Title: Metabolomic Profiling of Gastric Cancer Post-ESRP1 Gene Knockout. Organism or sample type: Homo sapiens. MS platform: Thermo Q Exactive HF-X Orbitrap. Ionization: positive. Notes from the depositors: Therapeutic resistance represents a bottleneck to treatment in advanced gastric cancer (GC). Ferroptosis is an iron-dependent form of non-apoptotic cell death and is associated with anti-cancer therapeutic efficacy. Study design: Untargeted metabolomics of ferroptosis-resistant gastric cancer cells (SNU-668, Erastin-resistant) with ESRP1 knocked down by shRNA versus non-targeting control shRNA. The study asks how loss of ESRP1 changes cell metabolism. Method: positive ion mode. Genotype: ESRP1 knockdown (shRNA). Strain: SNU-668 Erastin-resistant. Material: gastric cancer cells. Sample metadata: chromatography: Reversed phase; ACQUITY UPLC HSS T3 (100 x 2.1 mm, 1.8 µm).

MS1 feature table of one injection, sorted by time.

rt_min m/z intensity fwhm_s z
6.72 302.1437 1.4e6 17 -
6.72 121.0649 1.1e6 19 -
6.72 161.1323 1.0e6 7 -
6.73 282.1901 4.6e6 3 1
6.73 533.3801 1.2e6 3 -
6.73 335.2187 1.1e6 11 -
6.73 518.3216 8.8e5 8 -
6.74 102.1086 2.8e6 6 -
6.74 282.3720 2.2e6 2 -
6.74 282.2550 2.1e6 6 -
6.74 251.1612 1.3e6 11 -
6.74 246.2294 1.3e6 5 -
6.74 269.2006 1.2e6 11 -
6.74 114.0664 1.1e6 6 -
6.74 165.1638 1.1e6 5 -
6.74 305.2639 8.4e5 9 -
6.74 376.2393 8.3e5 5 -
6.74 172.9563 1.3e6 21 -
6.75 367.3354 2.3e6 4 -
6.75 298.3100 2.1e6 2 -
6.75 434.3387 1.0e6 7 -
6.75 213.2040 8.8e5 6 -
6.75 298.2064 8.2e5 9 -
6.75 242.2476 8.1e5 2 -
6.76 401.3408 8.2e6 3 1
6.76 89.1158 7.4e6 26 -
6.76 477.3911 1.9e6 18 1
6.76 129.1023 1.6e6 12 -
6.77 524.3706 5.0e6 5 1
6.77 441.2970 2.6e6 4 -
6.77 156.0387 2.4e6 6 -
6.77 767.5377 1.3e6 7 -
6.77 524.5386 1.0e6 4 -
6.77 225.8809 8.3e5 10 -
6.77 794.5081 8.1e5 6 -
6.78 96.9221 8.2e6 9 -
6.78 154.0417 7.2e6 9 -
6.78 546.3521 3.9e6 4 1
6.78 562.3258 1.5e6 4 -
6.78 188.0705 1.3e6 11 -
